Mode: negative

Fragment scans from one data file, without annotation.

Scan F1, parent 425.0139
[172.019 [1.000] 144.021 [0.877] 216.010 [0.845] 199.006 [0.634] 244.005 [0.597] 282.990 [0.484] 301.002 [0.464] 299.995 [0.455] 228.013 [0.423] 132.024 [0.314] 160.018 [0.287] 271.998 [0.270] 270.995 [0.233] 300.302 [0.187] 185.028 [0.179] 243.002 [0.165] 227.003 [0.142] 188.019 [0.140] 185.002 [0.133] 116.026 [0.128] 171.011 [0.120]]

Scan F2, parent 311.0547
[198.036 [1.000] 155.050 [0.617] 171.050 [0.572] 183.049 [0.239] 142.040 [0.177] 129.034 [0.162] 124.015 [0.160] 143.057 [0.138] 115.055 [0.133] 183.018 [0.115] 145.032 [0.098] 183.037 [0.085] 195.051 [0.077] 159.042 [0.076] 197.036 [0.069] 154.044 [0.060] 183.060 [0.056] 155.099 [0.053] 101.032 [0.052] 153.040 [0.051] 182.039 [0.050] 127.057 [0.048]]

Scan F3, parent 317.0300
[190.037 [1.000] 162.036 [0.931] 117.036 [0.869] 149.027 [0.709] 131.016 [0.629] 121.034 [0.577] 146.039 [0.572] 173.029 [0.466] 130.045 [0.403] 119.054 [0.395] 187.012 [0.380] 161.030 [0.373] 105.043 [0.372] 133.033 [0.358] 177.028 [0.358] 119.017 [0.350] 145.032 [0.312] 115.022 [0.294] 101.043 [0.271] 129.037 [0.263] 104.029 [0.257] 134.041 [0.256]]

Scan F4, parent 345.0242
[148.016 [1.000] 205.020 [0.710] 161.030 [0.643] 164.014 [0.605] 177.017 [0.603] 105.037 [0.528] 133.032 [0.494] 175.043 [0.486] 117.038 [0.474] 191.038 [0.465] 145.033 [0.420] 203.038 [0.418] 129.033 [0.377] 229.024 [0.376] 163.041 [0.356] 131.053 [0.346] 135.009 [0.345] 174.036 [0.330] 115.020 [0.307] 205.052 [0.293] 179.039 [0.281] 109.030 [0.264]]

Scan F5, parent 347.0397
[164.015 [1.000] 191.037 [0.760] 163.044 [0.501] 161.022 [0.478] 203.037 [0.469] 177.023 [0.435] 149.026 [0.434] 175.041 [0.431] 189.021 [0.342] 121.031 [0.339] 261.010 [0.331] 304.030 [0.324] 133.031 [0.278] 219.032 [0.277] 303.025 [0.257] 217.056 [0.256] 151.040 [0.249] 207.032 [0.247] 131.047 [0.227] 147.048 [0.226] 145.033 [0.226] 159.050 [0.223]]

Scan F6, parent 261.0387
[145.032 [1.000] 174.035 [0.824] 101.040 [0.269] 173.027 [0.190] 129.037 [0.130] 219.032 [0.062] 201.021 [0.035] 105.034 [0.025] 116.026 [0.025] 157.033 [0.024] 158.922 [0.020] 103.050 [0.012] 119.051 [0.011] 174.101 [0.011]]

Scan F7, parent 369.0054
[169.030 [1.000] 125.041 [0.769] 185.010 [0.711] 101.041 [0.376] 197.022 [0.372] 161.008 [0.317] 129.038 [0.251] 239.994 [0.249] 153.036 [0.242] 229.002 [0.240] 141.035 [0.235] 145.012 [0.210] 169.062 [0.186] 182.025 [0.183] 157.014 [0.165] 195.049 [0.153] 139.053 [0.149] 145.033 [0.142] 173.015 [0.137] 225.030 [0.121] 211.032 [0.119] 167.053 [0.099]]

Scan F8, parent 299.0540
[107.015 [1.000] 133.039 [0.752] 227.043 [0.671] 183.051 [0.520] 255.031 [0.439] 284.034 [0.432] 145.055 [0.406] 151.002 [0.327] 199.045 [0.304] 211.030 [0.300] 158.039 [0.295] 132.022 [0.286] 182.038 [0.250] 171.045 [0.225] 143.056 [0.173] 284.091 [0.169] 239.039 [0.162] 282.025 [0.158] 283.024 [0.158] 187.041 [0.156] 113.115 [0.131] 148.023 [0.130]]

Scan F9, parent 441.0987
[109.031 [1.000] 242.034 [0.947] 140.005 [0.934] 113.019 [0.803] 153.028 [0.605] 115.046 [0.500]]

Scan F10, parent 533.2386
[145.032 [1.000] 117.040 [0.158] 119.050 [0.123] 163.043 [0.091] 153.098 [0.041] 138.069 [0.012] 161.067 [0.011] 145.064 [0.011]]

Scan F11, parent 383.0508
[145.031 [1.000] 169.029 [0.898] 141.035 [0.497] 173.033 [0.319] 197.026 [0.298] 113.036 [0.249] 271.085 [0.083] 282.069 [0.070] 281.065 [0.067] 310.066 [0.066] 125.037 [0.063] 309.079 [0.048]]

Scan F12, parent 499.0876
[336.035 [1.000] 252.051 [0.387] 264.049 [0.318] 308.039 [0.312] 265.023 [0.299] 236.053 [0.204] 221.029 [0.198] 292.043 [0.197] 224.055 [0.158] 280.046 [0.128] 193.032 [0.123] 208.054 [0.094] 209.031 [0.079] 197.027 [0.074] 173.027 [0.069] 237.029 [0.069] 279.033 [0.067] 211.043 [0.066] 141.022 [0.053] 235.046 [0.050] 153.018 [0.049] 251.042 [0.047]]

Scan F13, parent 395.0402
[165.023 [1.000] 145.033 [0.808] 173.029 [0.523] 221.016 [0.229] 193.020 [0.220] 137.027 [0.157] 181.055 [0.145] 149.027 [0.106] 123.010 [0.082] 105.037 [0.078] 149.999 [0.058] 101.042 [0.057] 221.068 [0.056] 213.027 [0.054] 249.069 [0.053] 164.053 [0.051] 153.024 [0.050] 121.031 [0.043] 195.053 [0.037] 209.054 [0.036] 107.017 [0.035] 129.036 [0.034]]

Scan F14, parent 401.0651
[145.031 [1.000] 169.032 [0.613] 173.027 [0.562] 159.048 [0.432] 141.036 [0.294] 197.027 [0.216] 187.044 [0.138] 271.088 [0.127] 282.074 [0.109] 113.039 [0.079] 297.063 [0.071] 310.078 [0.059] 327.075 [0.057] 195.049 [0.056] 101.041 [0.053] 325.057 [0.043] 125.038 [0.041] 153.033 [0.037] 158.039 [0.034] 269.066 [0.025] 167.050 [0.023] 215.043 [0.019]]

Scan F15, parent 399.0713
[181.056 [1.000] 138.037 [0.818] 165.024 [0.790] 164.053 [0.628] 105.036 [0.458] 163.046 [0.332] 124.016 [0.253] 177.028 [0.228] 182.025 [0.219] 150.033 [0.160] 225.059 [0.155] 195.091 [0.149] 141.021 [0.148] 219.034 [0.144] 149.026 [0.141] 109.069 [0.140] 239.079 [0.137] 183.089 [0.132] 137.025 [0.128] 153.028 [0.124] 207.085 [0.118] 191.038 [0.113]]

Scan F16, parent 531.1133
[182.025 [1.000] 194.025 [0.206] 173.027 [0.145] 138.033 [0.136] 166.029 [0.071] 145.032 [0.059] 165.024 [0.042] 357.094 [0.033] 345.092 [0.031] 137.027 [0.027] 141.024 [0.023] 181.013 [0.021] 153.023 [0.017] 183.034 [0.012]]

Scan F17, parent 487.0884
[307.033 [1.000] 324.036 [0.802] 278.034 [0.111] 224.049 [0.059] 296.042 [0.053] 252.044 [0.034] 268.044 [0.033] 240.042 [0.024] 295.033 [0.018] 251.047 [0.018] 195.048 [0.016] 306.017 [0.015] 223.042 [0.013] 173.027 [0.013] 212.045 [0.013] 250.031 [0.013] 263.044 [0.012] 267.038 [0.011] 145.033 [0.011]]

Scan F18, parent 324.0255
[213.020 [1.000] 101.038 [0.976] 128.062 [0.929] 224.024 [0.845] 169.031 [0.786] 195.049 [0.607] 198.060 [0.607] 251.034 [0.512] 157.030 [0.405]]

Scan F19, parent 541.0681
[175.028 [1.000] 115.004 [0.563] 167.040 [0.033] 251.041 [0.029] 137.019 [0.028] 113.022 [0.027] 109.027 [0.023] 127.007 [0.016] 111.011 [0.015] 101.021 [0.010]]

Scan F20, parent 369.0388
[145.032 [1.000] 271.078 [0.438] 173.027 [0.430] 169.030 [0.345] 195.047 [0.338] 297.057 [0.315] 269.069 [0.245] 101.041 [0.224] 141.039 [0.120] 167.050 [0.110] 171.044 [0.094] 129.034 [0.082] 282.073 [0.058] 143.051 [0.057] 325.049 [0.049] 125.042 [0.046] 113.039 [0.045] 210.039 [0.044] 243.087 [0.043] 194.041 [0.042] 193.031 [0.039] 287.073 [0.038]]

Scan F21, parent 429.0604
[297.062 [1.000] 313.057 [0.539] 269.065 [0.368] 285.062 [0.304] 341.056 [0.218] 258.071 [0.183] 286.072 [0.078] 369.045 [0.075] 145.032 [0.059] 229.070 [0.053] 173.027 [0.050] 201.076 [0.045] 241.080 [0.045] 257.065 [0.030] 325.056 [0.025] 230.074 [0.022] 268.051 [0.019] 153.036 [0.017] 212.015 [0.012] 240.062 [0.012]]

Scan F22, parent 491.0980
[173.028 [1.000] 145.032 [0.454] 271.080 [0.142] 195.047 [0.141] 325.052 [0.103] 282.086 [0.099] 197.028 [0.077] 159.048 [0.072] 169.037 [0.071] 211.032 [0.070] 171.049 [0.068] 299.079 [0.061] 297.061 [0.059] 187.041 [0.056] 199.046 [0.056] 310.070 [0.040] 371.053 [0.038] 223.045 [0.036] 183.050 [0.034] 167.052 [0.034] 343.070 [0.033] 253.068 [0.030]]

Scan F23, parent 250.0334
[120.007 [1.000] 162.021 [0.402] 119.001 [0.355] 196.037 [0.216] 148.011 [0.195] 132.018 [0.077]]

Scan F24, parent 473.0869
[173.027 [1.000] 197.029 [0.605] 145.031 [0.548] 169.032 [0.542] 355.070 [0.311] 383.066 [0.224] 141.036 [0.145] 365.053 [0.123] 297.064 [0.101] 282.075 [0.091] 310.069 [0.077] 378.061 [0.055] 311.075 [0.049] 327.073 [0.049] 339.070 [0.036] 295.082 [0.032] 395.067 [0.031] 211.041 [0.028] 125.042 [0.028] 195.048 [0.026] 153.035 [0.026] 269.065 [0.023]]

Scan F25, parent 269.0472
[117.036 [1.000] 107.012 [0.029] 121.027 [0.019] 117.125 [0.014]]

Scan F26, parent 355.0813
[164.052 [1.000] 105.038 [0.713] 292.812 [0.677] 166.029 [0.646] 105.137 [0.615] 181.059 [0.557] 193.054 [0.542] 171.094 [0.526] 171.123 [0.516] 229.862 [0.490] 164.087 [0.484] 163.041 [0.474] 129.036 [0.417] 137.027 [0.411] 141.019 [0.411] 150.035 [0.401] 138.036 [0.385] 191.050 [0.380] 199.079 [0.234]]

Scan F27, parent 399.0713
[164.055 [1.000] 138.036 [0.919] 181.057 [0.861] 165.024 [0.773] 177.023 [0.667] 124.019 [0.665] 149.031 [0.626] 105.036 [0.615] 182.027 [0.574] 239.077 [0.558] 207.089 [0.548] 219.037 [0.474] 279.075 [0.434] 153.025 [0.423] 267.070 [0.404] 225.061 [0.377] 111.010 [0.368] 191.041 [0.357] 183.087 [0.340] 163.046 [0.327] 137.028 [0.308] 169.070 [0.301]]

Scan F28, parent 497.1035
[186.035 [1.000] 273.062 [0.138] 173.023 [0.079] 262.067 [0.074] 223.049 [0.065] 245.064 [0.053] 141.018 [0.038] 145.031 [0.035] 251.041 [0.034] 195.047 [0.034] 211.043 [0.034] 153.036 [0.030] 289.060 [0.028] 333.053 [0.028] 239.047 [0.027] 217.069 [0.025] 159.052 [0.023] 305.090 [0.021] 317.056 [0.021] 181.018 [0.019] 237.059 [0.018] 261.066 [0.016]]

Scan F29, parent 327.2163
[229.850 [1.000] 292.823 [0.367] 185.012 [0.171]]

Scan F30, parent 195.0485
[129.021 [1.000] 177.042 [0.342] 159.028 [0.133] 160.841 [0.122]]

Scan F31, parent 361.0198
[165.023 [1.000] 190.031 [0.423] 162.036 [0.387] 221.009 [0.341] 193.017 [0.324] 116.055 [0.194] 149.028 [0.188] 161.062 [0.181] 146.043 [0.156] 105.032 [0.148] 177.025 [0.118] 137.027 [0.107] 121.031 [0.104] 133.031 [0.097] 119.053 [0.088] 173.032 [0.086] 149.997 [0.080] 161.034 [0.078] 189.023 [0.073] 218.020 [0.069] 145.028 [0.065] 107.012 [0.062]]

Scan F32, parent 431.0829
[152.015 [1.000] 208.005 [0.818] 209.014 [0.725] 181.017 [0.401] 124.018 [0.360] 107.015 [0.245] 136.017 [0.189] 180.013 [0.110] 178.999 [0.107] 165.025 [0.057] 283.070 [0.050] 268.023 [0.045] 136.992 [0.039] 237.012 [0.035] 122.010 [0.032] 163.935 [0.032] 159.047 [0.030] 269.045 [0.029] 371.074 [0.028] 181.066 [0.027] 209.162 [0.025] 192.011 [0.024]]

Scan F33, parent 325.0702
[183.014 [1.000] 198.036 [0.686] 171.048 [0.415] 195.047 [0.245] 119.045 [0.185] 229.857 [0.111] 169.069 [0.099] 143.053 [0.098] 158.048 [0.097] 155.050 [0.081] 142.045 [0.072] 292.827 [0.066] 145.028 [0.061] 115.053 [0.059] 169.039 [0.053] 197.031 [0.050] 129.034 [0.048] 119.073 [0.040] 185.014 [0.037] 101.041 [0.028] 141.039 [0.027] 127.052 [0.021]]

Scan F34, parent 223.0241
[167.042 [1.000] 151.008 [0.944] 149.030 [0.935] 125.011 [0.424] 107.018 [0.302] 123.012 [0.288] 125.032 [0.270] 138.031 [0.264] 137.022 [0.249] 151.085 [0.223] 149.021 [0.165] 165.023 [0.102] 139.136 [0.099] 151.043 [0.094] 149.010 [0.058] 109.034 [0.051]]

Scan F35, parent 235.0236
[235.027 [1.000] 108.021 [0.156] 179.039 [0.141] 158.928 [0.127] 136.016 [0.127] 137.027 [0.121] 163.007 [0.109] 107.050 [0.086] 161.027 [0.058] 135.013 [0.031] 107.013 [0.022] 158.944 [0.018] 136.025 [0.016] 105.034 [0.010] 117.034 [0.009] 151.044 [0.009] 120.019 [0.008] 164.011 [0.008] 137.086 [0.008] 121.031 [0.007] 104.027 [0.006] 119.010 [0.006]]

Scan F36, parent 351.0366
[167.040 [1.000] 151.007 [0.244] 195.035 [0.232] 125.027 [0.136] 149.029 [0.124] 151.043 [0.079] 165.024 [0.051] 223.030 [0.048] 138.035 [0.042] 123.048 [0.042] 109.031 [0.028] 107.016 [0.026] 111.010 [0.022] 177.023 [0.019] 179.005 [0.018] 137.028 [0.017] 123.011 [0.016] 124.019 [0.015] 121.034 [0.015] 105.036 [0.011]]

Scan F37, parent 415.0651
[209.028 [1.000] 224.052 [0.580] 195.049 [0.538] 184.018 [0.524] 181.029 [0.503] 252.041 [0.479] 223.039 [0.376] 157.031 [0.328] 237.023 [0.225] 196.054 [0.211] 129.037 [0.180] 156.024 [0.134] 207.049 [0.130] 171.056 [0.129] 169.035 [0.127] 153.025 [0.120] 179.054 [0.117] 101.039 [0.106] 131.015 [0.093] 128.022 [0.093] 268.043 [0.092] 225.021 [0.082]]

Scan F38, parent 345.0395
[245.066 [1.000] 169.031 [0.262] 273.060 [0.257] 168.024 [0.126] 141.038 [0.125] 113.039 [0.086] 260.056 [0.079] 125.042 [0.074] 217.067 [0.060] 145.027 [0.049] 289.056 [0.043] 201.075 [0.042] 205.066 [0.038] 244.058 [0.036] 101.039 [0.035] 288.047 [0.030] 216.057 [0.027] 177.078 [0.026] 233.068 [0.023] 188.065 [0.023] 165.020 [0.018] 204.059 [0.017]]

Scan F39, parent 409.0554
[145.032 [1.000] 179.038 [0.859] 173.028 [0.838] 235.030 [0.342] 163.006 [0.175] 207.034 [0.102] 163.042 [0.086] 192.010 [0.080] 136.018 [0.067] 107.051 [0.064] 218.996 [0.053] 161.026 [0.052] 135.047 [0.050] 137.027 [0.038] 121.031 [0.030] 135.011 [0.030] 171.049 [0.028] 119.050 [0.027] 108.022 [0.025] 101.041 [0.023] 151.041 [0.015] 153.023 [0.014]]

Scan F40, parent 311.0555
[145.032 [1.000] 171.051 [0.959] 129.039 [0.887] 101.041 [0.860] 157.034 [0.807] 183.021 [0.484] 158.050 [0.447] 183.042 [0.381] 195.049 [0.309] 194.021 [0.262] 197.051 [0.260] 101.074 [0.240] 115.055 [0.172] 119.054 [0.158] 223.049 [0.144] 155.058 [0.130] 184.098 [0.130] 181.040 [0.129] 159.051 [0.125] 137.028 [0.100] 182.040 [0.094] 185.027 [0.086]]

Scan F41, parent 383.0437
[209.028 [1.000] 195.048 [0.435] 223.044 [0.311] 181.032 [0.284] 169.033 [0.211] 224.055 [0.201] 237.020 [0.186] 153.037 [0.176] 252.047 [0.160] 100.044 [0.142] 184.019 [0.124] 128.032 [0.118] 125.041 [0.112] 185.032 [0.106] 129.034 [0.104] 156.024 [0.104] 157.018 [0.095] 268.121 [0.086] 141.038 [0.077] 212.046 [0.075] 168.025 [0.066] 171.051 [0.066]]

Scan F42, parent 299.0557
[107.018 [1.000] 133.032 [0.960] 227.038 [0.721] 151.007 [0.550] 183.049 [0.444] 255.033 [0.407] 199.044 [0.384] 211.041 [0.351] 284.045 [0.349] 132.024 [0.289] 171.048 [0.222] 187.047 [0.177] 145.033 [0.176] 155.051 [0.135] 122.003 [0.103] 148.017 [0.102] 157.032 [0.098] 104.026 [0.097] 185.030 [0.088] 182.049 [0.082] 158.035 [0.082] 239.040 [0.075]]

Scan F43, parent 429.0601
[145.032 [1.000] 173.027 [0.932] 297.062 [0.265] 269.059 [0.213] 169.034 [0.199] 327.080 [0.167] 282.070 [0.166] 310.062 [0.164] 325.056 [0.136] 197.028 [0.122] 326.054 [0.115] 341.056 [0.115] 167.058 [0.088] 354.064 [0.082] 295.078 [0.075] 283.075 [0.066] 141.036 [0.065] 293.063 [0.061] 182.038 [0.061] 271.077 [0.055] 337.065 [0.054] 267.091 [0.053]]

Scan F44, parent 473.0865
[173.028 [1.000] 145.032 [0.547] 197.030 [0.481] 169.032 [0.459] 355.075 [0.276] 383.069 [0.160] 141.036 [0.139] 365.062 [0.093] 297.066 [0.079] 282.063 [0.064] 310.070 [0.055] 327.073 [0.037] 311.087 [0.034] 339.068 [0.032] 153.035 [0.024] 378.069 [0.022] 183.038 [0.022] 223.043 [0.021] 395.056 [0.021] 269.072 [0.020] 195.048 [0.020] 282.084 [0.019]]

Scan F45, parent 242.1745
[141.032 [1.000] 225.153 [0.938]]

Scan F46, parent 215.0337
[116.030 [1.000] 145.035 [0.630] 215.036 [0.360] 101.037 [0.224] 145.026 [0.124] 145.089 [0.121] 159.050 [0.091]]

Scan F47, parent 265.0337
[107.013 [1.000] 124.016 [0.890] 153.022 [0.485] 136.985 [0.472] 134.038 [0.436] 152.011 [0.417] 110.005 [0.350] 109.033 [0.319] 138.028 [0.264] 140.013 [0.245]]

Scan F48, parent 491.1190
[182.025 [1.000] 165.022 [0.070] 137.026 [0.064] 141.021 [0.053] 181.018 [0.031] 165.994 [0.029] 139.005 [0.028] 153.021 [0.027] 121.031 [0.021] 111.010 [0.019] 145.031 [0.016] 119.051 [0.015]]

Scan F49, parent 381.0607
[261.065 [1.000] 218.040 [0.632] 210.036 [0.583] 235.041 [0.230] 333.054 [0.216] 239.044 [0.189] 167.048 [0.176] 210.888 [0.172] 191.050 [0.162] 145.031 [0.136] 237.027 [0.136] 282.066 [0.134] 305.050 [0.131] 195.006 [0.122] 195.050 [0.115] 151.059 [0.110] 263.042 [0.105] 289.007 [0.102] 183.047 [0.100] 234.038 [0.100] 250.063 [0.100] 261.118 [0.098]]

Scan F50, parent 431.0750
[173.027 [1.000] 145.032 [0.863] 271.084 [0.254] 169.038 [0.166] 195.048 [0.130] 133.030 [0.117] 172.137 [0.107] 269.069 [0.100] 171.047 [0.096] 183.048 [0.089] 159.046 [0.084] 299.078 [0.083] 153.022 [0.077] 297.065 [0.073] 239.046 [0.070] 282.072 [0.069] 199.026 [0.064] 101.040 [0.054] 315.075 [0.047]]

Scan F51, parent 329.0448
[201.077 [1.000] 273.059 [0.690] 125.042 [0.669] 245.072 [0.373] 301.059 [0.241] 244.056 [0.221] 153.038 [0.201] 169.027 [0.179] 145.031 [0.132] 168.021 [0.116] 101.044 [0.115] 216.061 [0.079] 217.078 [0.072] 141.038 [0.065] 246.058 [0.050] 245.055 [0.049] 257.068 [0.037] 113.040 [0.032] 272.966 [0.030] 173.992 [0.027] 201.046 [0.026] 188.055 [0.026]]

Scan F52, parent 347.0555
[145.033 [1.000] 201.077 [0.503] 273.063 [0.248] 301.061 [0.231] 173.029 [0.203] 116.030 [0.188] 101.041 [0.134] 245.066 [0.118] 129.039 [0.101] 171.051 [0.090] 125.044 [0.086] 229.072 [0.079] 244.055 [0.057] 153.046 [0.044] 256.052 [0.042] 169.036 [0.035] 217.073 [0.023] 329.056 [0.023] 144.023 [0.020] 157.031 [0.018] 228.065 [0.017] 141.045 [0.014]]

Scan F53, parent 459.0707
[173.028 [1.000] 145.032 [0.785] 326.066 [0.241] 297.065 [0.215] 282.070 [0.175] 169.031 [0.156] 269.067 [0.112] 199.041 [0.106] 341.056 [0.103] 197.027 [0.103] 382.060 [0.102] 354.061 [0.089] 325.053 [0.088] 310.099 [0.081] 337.050 [0.078] 167.051 [0.072] 299.093 [0.063] 195.050 [0.060] 271.084 [0.060] 314.067 [0.058] 311.067 [0.057] 183.051 [0.052]]

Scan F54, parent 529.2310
[449.288 [1.000] 287.228 [0.812] 367.154 [0.666] 431.273 [0.242] 173.030 [0.189] 311.071 [0.136] 101.027 [0.123] 181.023 [0.123] 145.029 [0.104] 314.091 [0.090] 289.045 [0.087] 153.024 [0.078] 113.027 [0.073] 269.219 [0.073] 165.021 [0.068]]

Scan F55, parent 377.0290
[153.038 [1.000] 249.060 [0.720] 221.064 [0.710] 206.039 [0.559] 209.031 [0.547] 165.037 [0.450] 237.025 [0.430] 193.069 [0.394] 181.033 [0.356] 234.040 [0.198] 205.070 [0.188] 107.014 [0.157] 162.048 [0.144] 125.042 [0.134] 277.054 [0.111] 179.050 [0.095] 183.046 [0.078] 193.031 [0.077] 235.039 [0.072] 195.049 [0.070] 169.031 [0.065] 219.051 [0.064]]

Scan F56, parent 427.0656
[249.060 [1.000] 182.042 [0.824] 237.025 [0.588] 221.060 [0.441] 209.030 [0.360] 211.044 [0.331] 277.056 [0.312] 153.036 [0.298] 349.046 [0.275] 206.048 [0.240] 193.068 [0.211] 165.035 [0.198] 234.035 [0.153] 195.047 [0.124] 233.066 [0.120] 107.018 [0.120] 159.046 [0.112] 181.031 [0.100] 205.068 [0.083] 193.039 [0.081] 155.053 [0.079] 235.048 [0.079]]

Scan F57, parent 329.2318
[171.105 [1.000] 145.037 [0.929] 219.035 [0.914]]

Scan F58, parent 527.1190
[224.052 [1.000] 321.047 [0.381] 364.067 [0.221] 347.064 [0.216] 277.059 [0.196] 350.050 [0.193] 305.054 [0.177] 249.061 [0.164] 319.074 [0.130] 336.071 [0.129] 237.027 [0.117] 252.048 [0.113] 333.047 [0.103] 291.073 [0.069] 210.037 [0.062] 349.043 [0.040] 235.045 [0.040] 292.065 [0.039] 303.031 [0.037] 275.077 [0.036] 233.062 [0.033] 261.063 [0.031]]

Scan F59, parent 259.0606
[101.041 [1.000] 129.037 [0.212] 113.041 [0.119] 157.034 [0.082] 141.037 [0.048] 158.929 [0.021] 213.023 [0.018] 169.043 [0.012]]

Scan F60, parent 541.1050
[124.018 [1.000] 541.111 [0.893] 167.001 [0.711] 378.047 [0.581] 211.044 [0.553] 139.005 [0.524] 152.014 [0.519] 266.066 [0.396] 237.023 [0.386] 350.050 [0.343] 199.047 [0.303] 192.003 [0.277] 222.045 [0.237] 321.048 [0.227] 219.990 [0.222] 294.059 [0.195] 277.063 [0.189] 235.043 [0.152] 222.080 [0.137] 307.032 [0.135] 171.048 [0.134] 334.058 [0.132]]

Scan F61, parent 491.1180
[182.025 [1.000] 165.022 [0.086] 137.026 [0.078] 141.021 [0.073] 119.051 [0.047] 181.015 [0.046] 139.007 [0.042] 145.034 [0.036] 153.021 [0.035] 165.993 [0.033] 121.031 [0.023] 163.042 [0.011] 111.010 [0.011] 151.045 [0.010] 110.985 [0.010]]

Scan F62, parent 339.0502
[145.033 [1.000] 173.030 [0.279] 183.046 [0.150] 138.021 [0.133] 153.026 [0.078]]

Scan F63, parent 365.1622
[133.030 [1.000] 121.032 [0.778] 145.033 [0.569] 107.012 [0.438] 159.047 [0.412] 101.041 [0.386] 209.067 [0.366] 141.026 [0.353] 150.997 [0.320] 199.044 [0.294] 285.034 [0.288] 179.032 [0.255]]
